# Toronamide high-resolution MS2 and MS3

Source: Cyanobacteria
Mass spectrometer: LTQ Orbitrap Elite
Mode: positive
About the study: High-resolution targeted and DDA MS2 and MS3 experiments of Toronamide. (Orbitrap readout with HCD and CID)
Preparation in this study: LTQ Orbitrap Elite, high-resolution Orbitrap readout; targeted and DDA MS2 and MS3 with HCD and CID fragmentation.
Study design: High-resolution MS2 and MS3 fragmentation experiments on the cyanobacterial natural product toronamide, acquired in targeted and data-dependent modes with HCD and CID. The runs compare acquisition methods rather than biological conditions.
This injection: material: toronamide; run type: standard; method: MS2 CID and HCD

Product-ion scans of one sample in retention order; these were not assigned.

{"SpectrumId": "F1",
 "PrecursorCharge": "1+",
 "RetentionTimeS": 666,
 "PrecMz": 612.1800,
 "mz": [91.057,167.055,239.095,285.010,287.006,299.061,301.058,355.069,357.066,420.992],
 "abundance": [1000,370,439,423,275,395,284,193,243,177]}

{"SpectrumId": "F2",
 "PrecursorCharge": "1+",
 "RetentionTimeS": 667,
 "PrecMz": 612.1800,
 "mz": [268.978,270.975,285.009,286.009,287.006,299.061,301.058,355.070,356.070,357.067],
 "abundance": [144,87,178,71,119,77,61,665,409,1000]}

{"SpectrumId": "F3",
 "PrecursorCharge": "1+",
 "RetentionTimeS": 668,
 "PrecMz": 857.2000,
 "mz": [191.903,232.961,279.334,374.125,510.395,795.411,799.665,854.361,855.205,857.204],
 "abundance": [38,36,38,40,40,38,35,49,135,1000]}

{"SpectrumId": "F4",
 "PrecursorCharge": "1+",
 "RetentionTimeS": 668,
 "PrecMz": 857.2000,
 "mz": [542.100,543.167,561.111,617.106,633.080,634.158,635.109,783.225,839.219,841.185],
 "abundance": [99,137,133,124,287,343,1000,123,155,474]}

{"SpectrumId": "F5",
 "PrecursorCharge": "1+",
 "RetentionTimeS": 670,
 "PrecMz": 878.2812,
 "mz": [267.033,281.023,324.948,340.990,355.024,371.024,429.042,445.060,503.015,815.258],
 "abundance": [144,235,59,193,1000,237,234,230,158,55]}

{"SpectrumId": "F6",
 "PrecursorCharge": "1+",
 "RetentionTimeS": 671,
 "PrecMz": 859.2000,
 "mz": [543.142,561.116,563.320,564.375,635.220,636.200,637.095,769.156,841.145,843.211],
 "abundance": [209,188,392,172,812,394,1000,178,394,713]}

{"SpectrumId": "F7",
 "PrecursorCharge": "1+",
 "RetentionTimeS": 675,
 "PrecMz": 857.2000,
 "mz": [167.022,221.062,325.994,409.662,464.330,546.545,557.501,829.239,855.206,857.205],
 "abundance": [52,53,53,55,60,56,56,55,253,1000]}

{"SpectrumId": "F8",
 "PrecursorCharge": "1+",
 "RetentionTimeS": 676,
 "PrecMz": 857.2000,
 "mz": [543.171,559.191,561.191,617.190,633.169,634.308,635.138,767.167,839.219,841.136],
 "abundance": [96,81,87,61,174,172,565,1000,310,493]}

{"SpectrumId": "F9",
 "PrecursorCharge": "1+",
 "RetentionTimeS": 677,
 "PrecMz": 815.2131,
 "mz": [266.982,281.010,354.999,414.932,534.867,548.979,623.028,727.011,797.032,799.019],
 "abundance": [216,247,1000,158,607,167,243,166,914,185]}

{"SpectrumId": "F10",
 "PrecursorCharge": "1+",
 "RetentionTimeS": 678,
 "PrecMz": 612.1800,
 "mz": [91.057,167.055,239.095,285.009,287.006,299.061,300.061,301.057,355.069,357.066],
 "abundance": [1000,388,443,392,289,409,188,280,193,245]}

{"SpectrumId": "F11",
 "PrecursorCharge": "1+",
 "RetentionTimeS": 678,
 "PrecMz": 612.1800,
 "mz": [268.978,270.974,285.010,286.009,287.006,299.062,301.058,355.070,356.070,357.067],
 "abundance": [147,87,151,66,121,81,66,718,407,1000]}

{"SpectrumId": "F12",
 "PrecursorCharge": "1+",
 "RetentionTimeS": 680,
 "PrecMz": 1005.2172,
 "mz": [782.185,784.117,988.199,988.831,990.127],
 "abundance": [75,41,1000,42,51]}

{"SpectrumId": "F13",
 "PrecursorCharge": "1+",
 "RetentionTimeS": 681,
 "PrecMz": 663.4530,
 "mz": [383.140,439.203,495.265,496.268,551.328],
 "abundance": [227,671,1000,50,75]}

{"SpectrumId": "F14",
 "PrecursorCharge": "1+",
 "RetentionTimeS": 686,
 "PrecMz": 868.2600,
 "mz": [354.994,356.003,356.994,357.992,359.001,373.173,430.994,505.044,819.072,833.069],
 "abundance": [565,523,1000,486,293,201,187,252,286,530]}

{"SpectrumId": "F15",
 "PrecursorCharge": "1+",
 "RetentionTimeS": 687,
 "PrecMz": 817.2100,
 "mz": [281.073,355.066,534.956,594.836,609.042,623.010,697.022,710.978,728.911,799.060],
 "abundance": [292,366,310,252,189,681,261,1000,632,328]}

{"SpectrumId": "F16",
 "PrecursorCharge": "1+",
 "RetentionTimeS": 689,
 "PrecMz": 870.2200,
 "mz": [357.063,541.136,542.177,616.266,647.157,648.112,690.228,838.293,854.043,854.908],
 "abundance": [165,299,459,175,554,821,165,925,1000,291]}

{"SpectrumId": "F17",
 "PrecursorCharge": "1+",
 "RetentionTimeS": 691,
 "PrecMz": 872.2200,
 "mz": [358.064,360.088,543.146,648.253,649.138,650.162,837.239,840.122,856.038,856.917],
 "abundance": [125,155,169,178,323,553,131,743,1000,222]}

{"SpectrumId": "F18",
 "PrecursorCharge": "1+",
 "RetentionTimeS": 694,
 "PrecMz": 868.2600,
 "mz": [343.058,355.034,356.043,357.045,358.040,359.040,431.044,505.067,819.148,833.037],
 "abundance": [161,479,471,1000,340,312,207,196,283,534]}

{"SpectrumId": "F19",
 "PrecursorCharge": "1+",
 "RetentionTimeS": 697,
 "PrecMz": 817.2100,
 "mz": [355.044,415.001,534.976,594.926,608.912,622.942,696.962,710.973,728.864,799.208],
 "abundance": [148,123,225,347,271,309,115,518,1000,205]}

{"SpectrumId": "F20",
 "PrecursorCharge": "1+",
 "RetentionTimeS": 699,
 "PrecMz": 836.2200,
 "mz": [340.992,355.034,356.039,357.041,371.032,373.051,429.033,430.058,431.057,447.061],
 "abundance": [549,1000,507,755,826,662,656,439,828,482]}

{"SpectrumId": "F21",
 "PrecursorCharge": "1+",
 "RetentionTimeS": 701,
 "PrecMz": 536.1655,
 "mz": [281.051,283.030,299.062,415.036,503.107,519.138],
 "abundance": [144,43,1000,114,792,396]}

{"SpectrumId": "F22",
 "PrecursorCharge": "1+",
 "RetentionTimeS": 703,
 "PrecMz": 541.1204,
 "mz": [281.004,282.032,283.019,284.016,285.009,286.029,420.017,507.181,508.073,523.964],
 "abundance": [52,123,307,330,193,112,76,160,1000,556]}

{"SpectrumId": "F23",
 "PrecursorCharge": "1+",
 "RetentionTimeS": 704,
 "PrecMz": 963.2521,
 "mz": [873.139,931.173,945.172,946.074,947.436],
 "abundance": [308,1000,112,47,112]}

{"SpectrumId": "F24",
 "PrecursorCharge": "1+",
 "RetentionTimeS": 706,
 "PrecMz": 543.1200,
 "mz": [542.121,542.489,543.119],
 "abundance": [393,9,1000]}

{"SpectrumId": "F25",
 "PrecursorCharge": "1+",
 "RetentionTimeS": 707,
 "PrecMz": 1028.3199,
 "mz": [340.953,343.007,355.004,356.068,429.020,430.040,431.036,502.986,504.034,505.044],
 "abundance": [668,345,787,370,1000,493,613,536,375,375]}

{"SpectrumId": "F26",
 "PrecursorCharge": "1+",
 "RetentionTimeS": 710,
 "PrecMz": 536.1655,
 "mz": [91.057,149.045,167.055,223.064,225.043,239.095,281.050,299.062,344.976,359.028],
 "abundance": [170,154,376,45,64,94,100,1000,239,112]}

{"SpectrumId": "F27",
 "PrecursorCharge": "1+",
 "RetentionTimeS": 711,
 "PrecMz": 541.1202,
 "mz": [149.058,184.863,286.352,311.056,329.902,342.090,416.450,460.950,462.097,541.121],
 "abundance": [33,36,33,39,34,49,34,34,36,1000]}

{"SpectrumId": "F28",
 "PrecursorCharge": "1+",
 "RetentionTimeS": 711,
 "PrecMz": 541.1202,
 "mz": [282.101,283.078,284.112,285.129,286.109,508.012,522.842,524.094],
 "abundance": [143,242,249,120,58,1000,47,759]}

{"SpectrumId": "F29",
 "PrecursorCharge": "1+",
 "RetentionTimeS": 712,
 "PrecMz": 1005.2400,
 "mz": [781.191,782.185,783.186,784.186,989.206,991.214,992.211,993.212,994.223,997.853],
 "abundance": [313,649,1000,677,201,434,704,563,258,274]}

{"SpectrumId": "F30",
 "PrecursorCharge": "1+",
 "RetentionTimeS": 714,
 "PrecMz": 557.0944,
 "mz": [503.404,512.833,516.091,521.117,534.146,539.118,540.205,541.052,548.112,554.899],
 "abundance": [233,273,264,285,255,814,302,1000,340,306]}

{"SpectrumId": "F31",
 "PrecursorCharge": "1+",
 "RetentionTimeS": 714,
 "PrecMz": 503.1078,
 "mz": [91.057,114.073,149.045,167.055,239.095,281.050,283.030,299.061,344.976,359.028],
 "abundance": [354,50,314,635,161,101,71,1000,394,112]}

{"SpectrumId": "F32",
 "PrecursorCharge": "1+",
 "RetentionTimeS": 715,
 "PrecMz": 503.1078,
 "mz": [239.095,281.051,283.031,299.062,300.062,344.976,359.028,415.037],
 "abundance": [75,147,69,1000,41,60,170,521]}

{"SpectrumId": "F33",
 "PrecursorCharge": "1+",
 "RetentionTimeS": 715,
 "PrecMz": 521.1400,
 "mz": [281.027,282.038,283.018,298.955,300.979,342.988,416.062,417.013,505.019,505.678],
 "abundance": [586,308,821,42,41,64,41,200,1000,41]}

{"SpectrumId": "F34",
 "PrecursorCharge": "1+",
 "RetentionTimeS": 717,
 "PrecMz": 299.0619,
 "mz": [252.878,254.957,257.196,257.846,275.882,281.094,283.053,289.983],
 "abundance": [173,66,88,1000,66,143,299,57]}

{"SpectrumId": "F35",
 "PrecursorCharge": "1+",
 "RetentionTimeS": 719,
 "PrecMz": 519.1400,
 "mz": [281.051,283.030,299.062,359.028,415.036,503.107],
 "abundance": [153,53,1000,54,174,550]}

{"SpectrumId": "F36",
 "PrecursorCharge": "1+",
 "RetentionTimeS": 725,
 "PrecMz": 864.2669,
 "mz": [266.898,280.941,340.929,354.976,371.000,428.979,445.008,502.990,814.919,829.001],
 "abundance": [115,203,179,1000,172,241,191,238,135,239]}

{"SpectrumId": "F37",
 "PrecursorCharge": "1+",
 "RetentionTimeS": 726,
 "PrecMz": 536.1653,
 "mz": [281.051,299.062,415.037,503.108,519.139],
 "abundance": [159,1000,137,730,368]}

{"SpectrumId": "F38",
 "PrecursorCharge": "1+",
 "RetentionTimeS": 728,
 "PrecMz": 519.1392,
 "mz": [281.050,299.062,359.027,415.037,503.107],
 "abundance": [144,1000,61,169,529]}

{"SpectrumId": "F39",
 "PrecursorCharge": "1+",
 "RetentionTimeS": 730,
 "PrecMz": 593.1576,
 "mz": [355.021,371.025,400.987,445.017,481.249,486.939,488.992,577.007,578.013,593.162],
 "abundance": [427,93,161,268,859,116,129,500,1000,321]}

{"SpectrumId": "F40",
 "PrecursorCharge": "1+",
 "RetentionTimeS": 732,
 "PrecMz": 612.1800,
 "mz": [91.057,167.055,239.095,285.010,287.006,299.061,301.058,303.020,357.067,420.992],
 "abundance": [1000,399,507,421,307,428,350,216,312,214]}

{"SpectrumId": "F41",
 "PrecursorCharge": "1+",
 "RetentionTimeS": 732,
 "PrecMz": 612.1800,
 "mz": [221.051,266.985,267.983,268.984,281.038,283.028,355.070,356.080,357.034,579.100],
 "abundance": [49,131,58,132,52,52,549,364,1000,56]}

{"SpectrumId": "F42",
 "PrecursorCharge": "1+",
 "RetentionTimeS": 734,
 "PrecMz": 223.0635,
 "mz": [207.027,208.981],
 "abundance": [1000,115]}

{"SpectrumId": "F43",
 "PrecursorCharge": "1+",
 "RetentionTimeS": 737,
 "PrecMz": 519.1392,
 "mz": [91.057,149.045,167.055,225.043,239.095,281.050,283.030,299.062,344.976,359.028],
 "abundance": [208,155,368,73,86,110,66,1000,255,96]}

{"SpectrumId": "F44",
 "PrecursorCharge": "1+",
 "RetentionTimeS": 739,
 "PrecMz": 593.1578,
 "mz": [335.190,353.964,354.999,400.941,444.989,481.245,486.935,488.983,577.006,578.002],
 "abundance": [66,57,284,98,101,808,62,96,204,1000]}

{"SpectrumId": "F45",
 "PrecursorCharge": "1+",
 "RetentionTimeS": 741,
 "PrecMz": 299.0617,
 "mz": [212.003,239.082,253.037,255.060,257.760,263.015,270.994,275.879,281.039,283.015],
 "abundance": [75,57,161,59,1000,62,78,51,231,375]}

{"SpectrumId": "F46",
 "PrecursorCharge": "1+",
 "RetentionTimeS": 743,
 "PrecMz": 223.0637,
 "mz": [207.017,208.966],
 "abundance": [1000,112]}

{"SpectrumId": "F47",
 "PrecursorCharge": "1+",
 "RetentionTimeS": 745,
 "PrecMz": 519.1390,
 "mz": [91.057,149.045,167.055,239.095,281.050,283.030,299.061,344.976,359.028,504.015],
 "abundance": [225,162,397,128,130,74,1000,265,83,63]}

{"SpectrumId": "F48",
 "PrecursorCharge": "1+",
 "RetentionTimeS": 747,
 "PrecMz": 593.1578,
 "mz": [335.149,354.999,370.998,400.958,444.972,481.236,486.999,489.009,577.020,577.992],
 "abundance": [70,259,50,96,65,735,53,89,182,1000]}

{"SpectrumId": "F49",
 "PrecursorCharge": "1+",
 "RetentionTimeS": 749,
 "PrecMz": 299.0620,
 "mz": [212.009,253.071,254.982,257.778,263.006,267.098,271.049,275.827,281.051,283.033],
 "abundance": [68,215,83,1000,47,69,89,65,275,396]}

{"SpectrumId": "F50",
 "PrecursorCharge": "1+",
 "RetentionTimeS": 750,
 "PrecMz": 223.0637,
 "mz": [207.031,208.971],
 "abundance": [1000,116]}

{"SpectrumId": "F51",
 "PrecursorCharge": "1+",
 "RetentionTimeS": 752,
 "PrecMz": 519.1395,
 "mz": [91.057,149.045,167.055,225.043,239.095,281.052,299.062,344.976,359.029,504.020],
 "abundance": [182,144,370,84,75,108,1000,227,76,83]}

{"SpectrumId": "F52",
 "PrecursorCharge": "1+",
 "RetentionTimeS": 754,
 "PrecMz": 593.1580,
 "mz": [335.202,352.905,354.996,400.952,444.982,481.244,486.933,489.018,577.029,577.992],
 "abundance": [51,47,233,109,56,649,63,92,151,1000]}

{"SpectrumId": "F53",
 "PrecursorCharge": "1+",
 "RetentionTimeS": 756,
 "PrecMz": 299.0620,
 "mz": [212.076,239.102,253.040,255.012,257.791,263.077,267.048,271.018,281.064,283.044],
 "abundance": [72,60,228,91,1000,70,82,96,289,416]}

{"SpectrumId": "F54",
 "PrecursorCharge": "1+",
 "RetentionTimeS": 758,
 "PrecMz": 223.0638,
 "mz": [207.040,208.986],
 "abundance": [1000,116]}

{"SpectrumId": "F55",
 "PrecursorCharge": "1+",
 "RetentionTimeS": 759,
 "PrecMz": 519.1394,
 "mz": [174.989,192.976,239.096,281.052,299.062,415.036,421.084,479.105,503.108,504.018],
 "abundance": [59,58,97,147,1000,224,54,63,690,270]}

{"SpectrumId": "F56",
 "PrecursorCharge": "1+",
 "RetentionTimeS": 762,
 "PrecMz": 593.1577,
 "mz": [335.216,353.957,355.039,355.977,400.966,481.285,487.020,489.010,577.049,578.024],
 "abundance": [67,55,221,45,114,699,63,113,149,1000]}

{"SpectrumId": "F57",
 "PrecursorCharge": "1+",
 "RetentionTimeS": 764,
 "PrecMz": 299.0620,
 "mz": [212.001,239.096,253.051,255.022,257.764,263.065,267.048,271.075,281.068,283.023],
 "abundance": [100,71,218,71,1000,74,84,114,303,410]}

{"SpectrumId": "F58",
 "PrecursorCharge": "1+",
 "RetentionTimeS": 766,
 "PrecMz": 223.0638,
 "mz": [207.020,208.980],
 "abundance": [1000,118]}

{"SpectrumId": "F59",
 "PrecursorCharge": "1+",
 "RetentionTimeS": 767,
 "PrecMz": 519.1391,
 "mz": [145.957,224.906,270.031,281.051,299.062,343.185,353.166,415.036,503.107,504.017],
 "abundance": [68,61,76,152,1000,72,62,191,511,313]}

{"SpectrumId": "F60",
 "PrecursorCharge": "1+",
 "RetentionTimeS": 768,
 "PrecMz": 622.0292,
 "mz": [456.958,476.988,477.953,478.957,540.014,540.969,541.576,558.996],
 "abundance": [64,50,73,160,197,1000,48,171]}

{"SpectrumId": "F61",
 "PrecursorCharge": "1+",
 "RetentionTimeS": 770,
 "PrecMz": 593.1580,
 "mz": [335.263,355.012,400.966,445.082,481.249,486.953,489.051,546.911,577.015,578.045],
 "abundance": [80,222,128,60,803,49,132,53,147,1000]}

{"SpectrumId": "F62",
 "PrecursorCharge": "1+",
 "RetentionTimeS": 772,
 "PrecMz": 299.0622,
 "mz": [239.097,253.043,255.025,257.215,257.833,262.935,267.084,271.063,281.084,283.041],
 "abundance": [83,302,113,149,1000,96,87,119,361,526]}

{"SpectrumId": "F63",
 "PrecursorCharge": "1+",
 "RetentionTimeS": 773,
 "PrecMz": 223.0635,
 "mz": [207.040,208.988],
 "abundance": [1000,119]}

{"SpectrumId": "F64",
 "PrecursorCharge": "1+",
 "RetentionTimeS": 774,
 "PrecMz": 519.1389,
 "mz": [91.057,149.045,167.055,225.043,281.051,299.061,307.384,344.976,381.330,504.013],
 "abundance": [213,182,461,72,117,1000,52,306,82,53]}

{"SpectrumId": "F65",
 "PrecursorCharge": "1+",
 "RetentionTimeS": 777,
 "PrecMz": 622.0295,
 "mz": [456.944,476.967,477.951,478.951,539.967,540.979,558.964],
 "abundance": [68,45,68,151,188,1000,146]}

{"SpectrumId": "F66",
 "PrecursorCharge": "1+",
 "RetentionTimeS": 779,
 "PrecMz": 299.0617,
 "mz": [212.050,239.080,253.052,255.048,257.228,257.849,267.102,271.098,281.069,283.059],
 "abundance": [90,82,276,89,117,1000,93,130,391,477]}

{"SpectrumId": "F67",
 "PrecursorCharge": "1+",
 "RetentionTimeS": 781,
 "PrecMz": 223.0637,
 "mz": [207.031,208.975],
 "abundance": [1000,120]}
